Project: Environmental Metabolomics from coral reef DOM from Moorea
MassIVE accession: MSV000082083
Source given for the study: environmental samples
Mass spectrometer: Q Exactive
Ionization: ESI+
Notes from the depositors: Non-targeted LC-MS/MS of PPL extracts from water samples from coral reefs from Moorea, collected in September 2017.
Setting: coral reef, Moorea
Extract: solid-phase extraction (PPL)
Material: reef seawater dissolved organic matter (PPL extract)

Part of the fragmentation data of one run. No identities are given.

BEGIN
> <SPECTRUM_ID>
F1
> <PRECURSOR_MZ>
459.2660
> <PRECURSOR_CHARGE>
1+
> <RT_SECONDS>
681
idx	mass	Rel. Int.
1	403.2037	100
2	291.0780	46
3	347.1409	34
4	214.1803	5
5	423.2899	3
6	133.1013	2
END

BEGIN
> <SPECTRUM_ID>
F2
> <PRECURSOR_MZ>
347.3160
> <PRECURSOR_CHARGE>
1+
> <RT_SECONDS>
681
idx	mass	Rel. Int.
1	89.0599	100
2	151.0967	33
3	133.0861	20
4	85.1014	17
5	107.0704	7
6	97.1014	2
END

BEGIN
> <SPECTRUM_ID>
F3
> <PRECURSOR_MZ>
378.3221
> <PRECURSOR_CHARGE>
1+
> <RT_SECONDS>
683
idx	mass	Rel. Int.
1	117.0547	100
2	179.0916	27
3	337.2566	12
4	89.0599	7
5	87.0443	6
6	107.0705	6
7	378.3219	6
8	85.1014	5
9	103.0754	5
10	119.0703	4
11	201.1118	4
12	185.0815	4
13	147.0650	3
14	361.2943	3
15	129.0186	3
16	151.0967	2
END

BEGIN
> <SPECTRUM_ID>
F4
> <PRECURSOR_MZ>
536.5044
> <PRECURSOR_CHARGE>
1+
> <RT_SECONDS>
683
idx	mass	Rel. Int.
1	262.2532	100
2	94.0653	41
3	280.2629	14
4	80.0499	9
5	518.4931	7
6	81.0702	7
7	93.0700	6
8	96.0810	6
9	105.0700	5
10	119.0858	5
11	95.0858	5
12	79.0543	5
13	133.1011	4
14	91.0543	4
15	82.0653	4
16	121.1013	4
17	122.0970	3
18	109.1011	3
END

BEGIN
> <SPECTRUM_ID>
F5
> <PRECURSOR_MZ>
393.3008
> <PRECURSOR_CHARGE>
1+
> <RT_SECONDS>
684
idx	mass	Rel. Int.
1	361.2744	100
2	177.1277	20
3	135.0806	16
4	107.0856	7
5	93.0701	6
6	147.1171	6
7	81.0702	5
8	121.1013	5
9	101.0964	5
10	191.1432	5
11	329.2481	5
12	209.1540	5
13	165.1276	4
14	165.0913	4
15	109.0649	4
16	123.0807	4
17	149.0964	3
18	181.1589	3
END

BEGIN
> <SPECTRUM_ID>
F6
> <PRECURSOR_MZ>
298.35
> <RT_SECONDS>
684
idx	mass	Rel. Int.
1	298.3468	100
2	172.1697	1
3	85.1012	1
END

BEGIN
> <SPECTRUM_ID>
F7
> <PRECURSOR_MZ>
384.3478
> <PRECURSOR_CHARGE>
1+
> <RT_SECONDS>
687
idx	mass	Rel. Int.
1	338.3420	100
2	83.0858	31
3	321.3159	31
4	97.1013	30
5	303.3046	25
6	81.0701	20
7	95.0855	19
8	111.1169	16
9	135.1169	15
10	114.0915	14
11	109.1014	13
12	121.1014	13
13	149.1326	12
14	100.0758	11
15	111.0805	10
16	163.1482	9
17	85.1014	8
18	324.3272	8
END

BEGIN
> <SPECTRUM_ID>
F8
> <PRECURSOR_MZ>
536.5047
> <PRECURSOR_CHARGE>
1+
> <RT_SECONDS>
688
idx	mass	Rel. Int.
1	262.2531	100
2	94.0653	43
3	280.2632	13
4	80.0498	10
5	518.4954	6
6	93.0701	6
7	133.1016	6
8	95.0855	6
9	96.0807	5
10	119.0857	5
11	82.0652	5
12	91.0544	5
13	105.0701	5
14	81.0700	5
15	121.1011	4
16	79.0545	4
17	108.0810	4
18	107.0854	3
END

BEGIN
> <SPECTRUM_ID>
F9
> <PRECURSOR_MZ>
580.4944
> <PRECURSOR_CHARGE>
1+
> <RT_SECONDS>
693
idx	mass	Rel. Int.
1	90.0551	100
2	340.2853	45
3	358.2960	12
4	95.0856	8
5	121.1015	8
6	81.0701	7
7	97.1013	6
8	83.0857	6
9	251.2376	6
10	135.1171	6
11	123.1170	6
12	280.2636	5
13	308.2581	5
14	109.1014	4
15	233.2263	4
16	107.0858	2
END

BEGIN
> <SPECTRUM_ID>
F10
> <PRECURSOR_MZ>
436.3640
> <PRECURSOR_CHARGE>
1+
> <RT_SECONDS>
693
idx	mass	Rel. Int.
1	117.0548	100
2	223.1180	18
3	89.0599	13
4	85.1014	8
5	163.0966	6
6	87.0443	4
7	161.0811	4
8	103.0756	3
9	147.1018	2
10	285.2788	2
11	191.0917	2
END

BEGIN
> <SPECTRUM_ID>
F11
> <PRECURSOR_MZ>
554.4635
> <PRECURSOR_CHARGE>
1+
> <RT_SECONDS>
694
idx	mass	Rel. Int.
1	89.0599	100
2	133.0861	60
3	177.1124	20
4	85.1014	16
5	537.4370	13
6	327.2015	12
7	97.1014	6
8	117.0912	6
9	299.2941	5
10	83.0859	5
11	87.0444	4
12	111.1171	4
13	343.3217	3
14	221.1387	3
15	283.1754	3
16	447.3467	3
17	107.0705	2
18	99.1169	2
END

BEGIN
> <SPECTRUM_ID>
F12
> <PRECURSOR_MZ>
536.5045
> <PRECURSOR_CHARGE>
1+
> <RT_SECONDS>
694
idx	mass	Rel. Int.
1	262.2531	100
2	94.0652	45
3	280.2637	11
4	80.0498	10
5	518.4942	7
6	96.0809	6
7	93.0700	5
8	119.0855	5
9	133.1012	5
10	95.0858	5
11	91.0542	4
12	105.0701	4
13	81.0700	4
14	79.0547	4
15	82.0655	4
16	109.1016	4
17	122.0965	3
18	121.1013	3
END

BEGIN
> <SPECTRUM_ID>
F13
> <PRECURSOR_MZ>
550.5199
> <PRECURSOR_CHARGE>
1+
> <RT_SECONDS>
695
idx	mass	Rel. Int.
1	262.2531	100
2	276.2686	75
3	256.2636	17
4	280.2635	13
5	94.0652	12
6	518.4939	9
7	294.2790	8
8	95.0857	7
9	96.0808	7
10	119.0857	6
11	81.0701	6
12	105.0699	6
13	250.2532	6
14	133.1013	5
15	79.0545	5
16	108.0808	5
17	93.0700	5
18	259.2422	5
END

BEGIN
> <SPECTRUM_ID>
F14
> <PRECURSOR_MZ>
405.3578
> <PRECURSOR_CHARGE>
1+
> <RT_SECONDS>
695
idx	mass	Rel. Int.
1	89.0599	100
2	133.0861	36
3	195.1230	20
4	85.1014	14
5	107.0705	6
6	177.1123	6
7	151.0968	6
8	405.3528	4
9	97.1013	4
10	83.0856	3
END

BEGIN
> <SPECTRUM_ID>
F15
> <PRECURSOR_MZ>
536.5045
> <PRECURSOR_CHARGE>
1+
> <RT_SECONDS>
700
idx	mass	Rel. Int.
1	262.2531	100
2	94.0653	47
3	280.2635	14
4	80.0497	11
5	518.4937	7
6	96.0808	7
7	81.0701	6
8	82.0654	6
9	93.0700	5
10	91.0543	5
11	133.1013	5
12	119.0856	4
13	105.0701	4
14	95.0857	4
15	79.0545	4
16	122.0965	3
17	108.0809	3
18	83.0857	3
END

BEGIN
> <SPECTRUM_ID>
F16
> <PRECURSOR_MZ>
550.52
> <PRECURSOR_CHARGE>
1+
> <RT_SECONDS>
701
idx	mass	Rel. Int.
1	262.2533	100
2	276.2687	94
3	94.0654	14
4	280.2633	11
5	294.2797	10
6	95.0855	10
7	256.2642	10
8	119.0856	8
9	518.4922	8
10	81.0701	8
11	96.0807	7
12	532.5089	7
13	250.2529	6
14	298.3470	6
15	121.1012	5
16	264.2694	5
17	107.0854	5
18	133.1012	5
END

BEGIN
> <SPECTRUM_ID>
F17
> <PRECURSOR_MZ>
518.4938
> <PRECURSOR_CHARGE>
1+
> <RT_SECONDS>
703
idx	mass	Rel. Int.
1	262.2532	100
2	280.2639	22
3	500.4833	17
4	94.0652	16
5	518.4958	14
6	81.0701	10
7	119.0856	9
8	95.0857	8
9	79.0545	7
10	93.0702	7
11	256.2640	7
12	91.0545	7
13	250.2530	6
14	105.0700	6
15	121.1015	5
16	133.1011	5
17	107.0854	4
18	135.1169	4
END

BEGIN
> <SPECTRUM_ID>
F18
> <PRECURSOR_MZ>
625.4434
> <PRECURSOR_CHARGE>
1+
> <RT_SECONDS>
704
idx	mass	Rel. Int.
1	608.4164	100
2	316.1751	45
3	293.2469	27
4	362.3067	26
5	109.1012	23
6	155.1069	23
7	95.0855	11
8	426.2486	10
9	219.2115	10
10	121.1016	9
11	275.2364	9
12	183.1750	9
13	81.0698	8
14	165.1643	7
15	83.0856	6
16	107.0857	6
17	237.2211	5
18	507.5001	5
END

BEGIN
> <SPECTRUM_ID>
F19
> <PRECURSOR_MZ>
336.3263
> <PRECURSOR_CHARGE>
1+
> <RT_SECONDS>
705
idx	mass	Rel. Int.
1	95.0856	100
2	319.2992	88
3	81.0701	85
4	109.1014	64
5	83.0857	57
6	301.2883	54
7	97.1013	53
8	121.1010	41
9	336.3260	39
10	123.1170	37
11	90.9767	34
12	135.1170	30
13	107.0855	26
14	93.0701	25
15	161.1326	23
16	111.1170	23
17	133.1013	22
18	147.1167	21
END

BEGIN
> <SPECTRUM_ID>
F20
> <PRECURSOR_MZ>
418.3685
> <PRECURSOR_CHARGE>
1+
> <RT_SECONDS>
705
idx	mass	Rel. Int.
1	187.1483	100
2	145.1013	38
3	204.1749	33
4	200.2008	24
5	131.0856	23
6	119.0856	19
7	110.0966	18
8	93.0699	17
9	159.1170	15
10	219.1744	15
11	95.0855	15
12	161.1328	13
13	236.2010	12
14	107.0855	11
15	105.0700	11
16	386.3423	10
17	81.0702	8
18	91.0544	6
END

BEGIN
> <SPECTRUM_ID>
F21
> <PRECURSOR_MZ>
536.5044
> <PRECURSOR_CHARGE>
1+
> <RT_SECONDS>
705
idx	mass	Rel. Int.
1	262.2531	100
2	94.0653	42
3	280.2636	13
4	80.0498	10
5	518.4938	7
6	96.0809	6
7	91.0543	5
8	93.0700	5
9	81.0702	5
10	119.0856	5
11	95.0856	4
12	133.1014	4
13	79.0545	4
14	82.0654	4
15	105.0701	4
16	108.0809	3
17	122.0965	3
18	121.1015	2
END

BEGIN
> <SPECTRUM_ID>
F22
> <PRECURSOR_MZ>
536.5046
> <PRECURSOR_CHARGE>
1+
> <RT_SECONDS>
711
idx	mass	Rel. Int.
1	262.2531	100
2	94.0653	44
3	280.2636	13
4	80.0498	10
5	518.4944	7
6	91.0543	6
7	93.0700	6
8	82.0654	6
9	81.0701	6
10	96.0808	6
11	119.0858	5
12	133.1015	4
13	105.0700	4
14	95.0856	4
15	79.0545	4
16	122.0967	3
17	260.2378	3
18	108.0808	2
END

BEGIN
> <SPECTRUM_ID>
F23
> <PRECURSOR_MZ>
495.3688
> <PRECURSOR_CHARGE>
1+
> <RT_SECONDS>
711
idx	mass	Rel. Int.
1	363.2900	100
2	303.2683	63
3	399.3262	42
4	477.3580	39
5	445.3318	39
6	385.3106	34
7	361.2740	29
8	427.3214	27
9	95.0857	24
10	367.3002	22
11	157.0863	21
12	417.3376	20
13	81.0702	20
14	109.1013	18
15	285.2578	17
16	325.2893	16
17	395.2948	16
18	145.1015	15
END

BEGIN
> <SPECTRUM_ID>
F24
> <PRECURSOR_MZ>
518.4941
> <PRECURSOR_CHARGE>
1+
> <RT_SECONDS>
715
idx	mass	Rel. Int.
1	262.2533	100
2	518.4884	22
3	280.2636	21
4	500.4866	18
5	94.0654	14
6	81.0701	9
7	250.2542	8
8	95.0857	8
9	119.0860	7
10	93.0700	7
11	83.0856	6
12	105.0701	6
13	91.0545	5
14	121.1015	3
15	256.2637	3
16	133.1010	3
17	79.0544	3
18	80.0500	3
END

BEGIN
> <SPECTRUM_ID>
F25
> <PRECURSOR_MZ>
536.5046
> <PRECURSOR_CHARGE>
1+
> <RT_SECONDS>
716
idx	mass	Rel. Int.
1	262.2531	100
2	94.0653	44
3	280.2635	14
4	80.0498	11
5	518.4930	7
6	96.0808	6
7	81.0702	6
8	93.0700	5
9	133.1013	5
10	82.0654	5
11	91.0543	5
12	119.0857	4
13	79.0546	4
14	95.0856	4
15	105.0701	3
16	122.0966	3
17	108.0809	3
18	107.0857	2
END

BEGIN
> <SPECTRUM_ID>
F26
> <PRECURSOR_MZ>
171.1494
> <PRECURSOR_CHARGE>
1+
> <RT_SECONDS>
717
idx	mass	Rel. Int.
1	171.1494	100
2	89.0711	72
3	83.0858	11
END

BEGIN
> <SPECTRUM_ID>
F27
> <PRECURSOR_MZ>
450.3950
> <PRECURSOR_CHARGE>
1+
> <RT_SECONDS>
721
idx	mass	Rel. Int.
1	186.1491	100
2	154.1228	69
3	109.1014	12
4	137.0963	5
5	95.0860	4
6	119.0854	3
7	136.1123	2
8	418.3683	2
9	91.0543	2
END

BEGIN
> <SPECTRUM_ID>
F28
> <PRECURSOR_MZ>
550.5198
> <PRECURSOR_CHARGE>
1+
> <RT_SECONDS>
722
idx	mass	Rel. Int.
1	262.2532	100
2	276.2689	30
3	203.1282	15
4	94.0652	13
5	280.2637	12
6	532.5074	9
7	250.2532	7
8	95.0856	7
9	81.0701	6
10	119.0857	6
11	125.0960	5
12	245.2264	5
13	298.3472	3
14	514.4979	3
15	93.0701	3
16	97.1014	3
17	294.2794	3
18	82.0652	3
END

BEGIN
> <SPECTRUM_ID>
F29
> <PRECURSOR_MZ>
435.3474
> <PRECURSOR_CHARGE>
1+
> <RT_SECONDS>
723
idx	mass	Rel. Int.
1	399.3269	100
2	95.0857	57
3	301.2892	43
4	305.2838	40
5	325.2894	39
6	109.1014	38
7	417.3364	37
8	81.0702	33
9	107.0856	32
10	157.0864	27
11	299.2723	27
12	145.1015	27
13	123.1169	25
14	191.1067	23
15	135.1171	23
16	159.0804	23
17	159.1165	22
18	121.1014	22
END

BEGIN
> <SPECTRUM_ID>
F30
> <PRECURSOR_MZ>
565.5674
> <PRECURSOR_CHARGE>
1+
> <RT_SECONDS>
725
idx	mass	Rel. Int.
1	310.3105	100
2	282.2792	98
3	281.2953	35
4	309.3260	32
5	327.3370	22
6	299.3064	17
7	565.5717	11
END

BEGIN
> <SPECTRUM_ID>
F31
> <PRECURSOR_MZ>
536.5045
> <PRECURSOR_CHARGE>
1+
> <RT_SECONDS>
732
idx	mass	Rel. Int.
1	262.2532	100
2	94.0653	44
3	280.2637	15
4	80.0498	10
5	518.4936	9
6	96.0809	6
7	91.0542	5
8	82.0654	5
9	93.0701	5
10	81.0701	5
11	119.0857	5
12	95.0857	5
13	133.1015	4
14	105.0701	4
15	299.0616	3
16	79.0545	3
17	122.0966	3
18	108.0809	3
END

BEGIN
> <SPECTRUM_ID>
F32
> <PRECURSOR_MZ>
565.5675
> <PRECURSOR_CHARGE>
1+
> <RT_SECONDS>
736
idx	mass	Rel. Int.
1	282.2793	100
2	310.3105	99
3	281.2953	32
4	309.3264	30
5	299.3058	22
6	327.3374	18
7	565.5673	13
END

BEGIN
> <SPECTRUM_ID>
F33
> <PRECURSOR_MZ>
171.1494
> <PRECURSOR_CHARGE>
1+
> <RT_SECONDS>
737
idx	mass	Rel. Int.
1	171.1495	100
2	89.0712	69
3	83.0858	12
END

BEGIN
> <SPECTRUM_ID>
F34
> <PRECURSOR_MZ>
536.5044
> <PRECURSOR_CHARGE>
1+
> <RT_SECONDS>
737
idx	mass	Rel. Int.
1	262.2534	100
2	94.0654	41
3	280.2639	15
4	80.0498	10
5	518.4936	8
6	96.0810	6
7	93.0701	5
8	91.0544	4
9	81.0702	4
10	119.0858	4
11	95.0857	4
12	82.0654	4
13	79.0546	4
14	133.1014	4
15	105.0702	3
16	122.0966	3
17	108.0811	3
18	260.2378	2
END

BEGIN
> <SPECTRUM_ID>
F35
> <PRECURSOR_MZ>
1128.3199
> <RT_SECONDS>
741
idx	mass	Rel. Int.
1	299.0618	100
2	239.0954	80
3	91.0575	80
4	355.0704	75
5	359.0293	71
6	167.0558	66
7	225.0435	52
8	285.0102	40
9	429.0891	34
10	221.0845	24
11	149.0452	20
12	344.9785	17
13	227.0225	13
14	415.0356	12
15	281.0519	11
16	418.9961	9
17	268.9791	9
18	373.0806	9
END

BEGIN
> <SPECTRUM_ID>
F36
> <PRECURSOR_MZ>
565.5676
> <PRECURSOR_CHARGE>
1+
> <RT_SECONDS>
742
idx	mass	Rel. Int.
1	310.3105	100
2	282.2793	92
3	281.2953	28
4	309.3264	25
5	299.3057	21
6	327.3370	17
7	565.5665	12
END

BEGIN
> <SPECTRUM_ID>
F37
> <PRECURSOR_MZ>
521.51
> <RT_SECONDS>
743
idx	mass	Rel. Int.
1	265.2722	100
2	264.2687	85
3	385.1790	58
4	283.2828	11
5	252.2688	11
6	282.2793	10
7	386.1830	9
8	253.2728	8
9	521.5080	8
10	82.0652	8
11	453.1667	5
12	503.5010	4
13	81.0701	3
14	95.0856	3
END

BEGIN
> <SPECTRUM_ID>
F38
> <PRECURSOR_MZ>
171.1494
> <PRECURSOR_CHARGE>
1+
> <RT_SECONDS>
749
idx	mass	Rel. Int.
1	171.1494	100
2	89.0711	65
3	83.0857	11
END

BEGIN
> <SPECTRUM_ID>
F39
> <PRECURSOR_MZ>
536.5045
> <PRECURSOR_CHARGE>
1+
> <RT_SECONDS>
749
idx	mass	Rel. Int.
1	262.2532	100
2	94.0653	47
3	280.2635	15
4	80.0498	11
5	96.0809	8
6	518.4940	7
7	81.0701	6
8	93.0700	6
9	82.0654	6
10	105.0701	6
11	95.0857	6
12	91.0544	6
13	119.0857	5
14	133.1014	5
15	79.0545	5
16	108.0809	4
17	122.0965	3
18	121.1013	3
END

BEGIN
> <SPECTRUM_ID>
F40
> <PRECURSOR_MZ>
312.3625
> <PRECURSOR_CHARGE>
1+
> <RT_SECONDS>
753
idx	mass	Rel. Int.
1	312.3616	100
2	107.9670	4
3	90.9768	4
4	158.9642	2
END

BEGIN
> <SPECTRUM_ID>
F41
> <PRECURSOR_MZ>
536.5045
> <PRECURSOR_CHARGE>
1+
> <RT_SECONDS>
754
idx	mass	Rel. Int.
1	262.2532	100
2	94.0653	46
3	280.2636	17
4	80.0497	11
5	518.4938	7
6	96.0809	7
7	93.0700	6
8	82.0654	6
9	91.0543	5
10	133.1014	5
11	105.0700	5
12	119.0857	5
13	81.0702	5
14	95.0856	5
15	79.0545	4
16	108.0809	3
17	122.0965	3
18	107.0856	3
END

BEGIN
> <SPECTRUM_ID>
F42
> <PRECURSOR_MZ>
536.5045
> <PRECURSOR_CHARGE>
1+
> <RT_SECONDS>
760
idx	mass	Rel. Int.
1	262.2532	100
2	94.0653	45
3	280.2636	17
4	80.0498	10
5	96.0809	7
6	518.4946	7
7	93.0700	6
8	82.0654	6
9	133.1014	5
10	119.0858	5
11	91.0544	5
12	81.0701	5
13	79.0546	4
14	95.0857	4
15	105.0701	4
16	122.0966	3
17	108.0809	3
18	107.0856	3
END

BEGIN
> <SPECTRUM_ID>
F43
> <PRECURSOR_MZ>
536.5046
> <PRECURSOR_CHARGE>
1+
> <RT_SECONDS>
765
idx	mass	Rel. Int.
1	262.2533	100
2	94.0654	40
3	280.2637	18
4	80.0498	8
5	518.4945	8
6	96.0809	6
7	81.0702	5
8	93.0701	5
9	82.0654	5
10	119.0857	5
11	91.0544	4
12	95.0857	4
13	133.1013	4
14	79.0545	4
15	105.0701	3
16	122.0968	2
17	108.0810	2
18	121.1015	2
END

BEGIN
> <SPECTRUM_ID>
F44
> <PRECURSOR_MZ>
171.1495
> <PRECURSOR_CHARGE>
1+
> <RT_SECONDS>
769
idx	mass	Rel. Int.
1	171.1495	100
2	89.0712	67
3	83.0858	10
END

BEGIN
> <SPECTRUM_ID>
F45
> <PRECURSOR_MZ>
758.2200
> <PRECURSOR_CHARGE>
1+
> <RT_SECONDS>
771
idx	mass	Rel. Int.
1	299.0619	100
2	359.0294	42
3	167.0558	40
4	91.0576	37
5	239.0954	28
6	225.0439	20
7	149.0454	15
8	344.9768	15
9	415.0370	14
10	355.0709	12
11	429.0926	11
12	281.0499	11
13	285.0095	8
14	503.1084	6
15	283.0303	6
16	221.0853	3
17	342.9990	2
18	227.0235	2
END

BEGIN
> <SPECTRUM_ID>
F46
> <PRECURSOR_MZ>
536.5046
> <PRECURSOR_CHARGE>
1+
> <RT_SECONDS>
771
idx	mass	Rel. Int.
1	262.2532	100
2	94.0653	44
3	280.2636	20
4	80.0498	9
5	518.4939	7
6	96.0809	6
7	91.0543	5
8	81.0702	5
9	93.0700	5
10	82.0654	5
11	119.0857	5
12	133.1014	4
13	105.0701	4
14	95.0857	4
15	79.0545	4
16	122.0966	3
17	108.0809	3
18	121.1012	2
END

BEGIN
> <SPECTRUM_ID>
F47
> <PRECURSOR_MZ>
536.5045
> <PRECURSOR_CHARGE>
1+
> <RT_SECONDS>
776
idx	mass	Rel. Int.
1	262.2531	100
2	94.0653	41
3	280.2635	19
4	80.0497	10
5	518.4937	8
6	96.0809	6
7	82.0654	6
8	81.0701	5
9	91.0543	5
10	93.0700	5
11	119.0857	5
12	95.0856	4
13	133.1013	4
14	79.0545	4
15	105.0701	4
16	108.0809	3
17	122.0965	3
18	107.0856	2
END

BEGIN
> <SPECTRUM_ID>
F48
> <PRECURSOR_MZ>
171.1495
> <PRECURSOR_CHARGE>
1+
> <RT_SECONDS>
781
idx	mass	Rel. Int.
1	171.1495	100
2	89.0712	69
3	83.0859	12
END

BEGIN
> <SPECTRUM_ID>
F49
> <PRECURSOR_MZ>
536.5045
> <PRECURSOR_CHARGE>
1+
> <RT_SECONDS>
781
idx	mass	Rel. Int.
1	262.2533	100
2	94.0653	44
3	280.2637	21
4	80.0498	11
5	518.4940	8
6	96.0809	6
7	93.0701	6
8	82.0654	5
9	81.0702	5
10	119.0857	5
11	91.0544	5
12	133.1013	5
13	95.0857	5
14	105.0700	5
15	79.0545	4
16	108.0809	3
17	122.0966	3
18	121.1014	2
END

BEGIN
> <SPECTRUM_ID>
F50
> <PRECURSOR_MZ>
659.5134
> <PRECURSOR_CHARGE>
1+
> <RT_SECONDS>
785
idx	mass	Rel. Int.
1	518.4938	100
2	500.4832	93
3	262.2531	80
4	280.2635	34
5	81.0701	15
6	95.0856	15
7	79.0545	11
8	119.0856	9
9	83.0858	9
10	97.1014	8
11	91.0543	8
12	94.0653	7
13	109.1013	7
14	93.0700	6
15	105.0701	6
16	133.1012	5
17	598.4597	5
18	256.2637	4
END

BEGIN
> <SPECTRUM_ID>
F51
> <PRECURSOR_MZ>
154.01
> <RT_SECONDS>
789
idx	mass	Rel. Int.
1	84.9599	100
2	112.9668	89
3	90.0009	59
4	101.0112	59
5	130.9776	38
6	89.0021	26
7	113.9638	23
8	102.9703	22
9	99.0061	21
10	113.0169	17
11	130.9892	16
12	89.9508	15
13	112.9782	15
14	99.9873	15
15	120.9810	15
16	98.0074	14
17	131.9747	13
18	117.9979	12
END
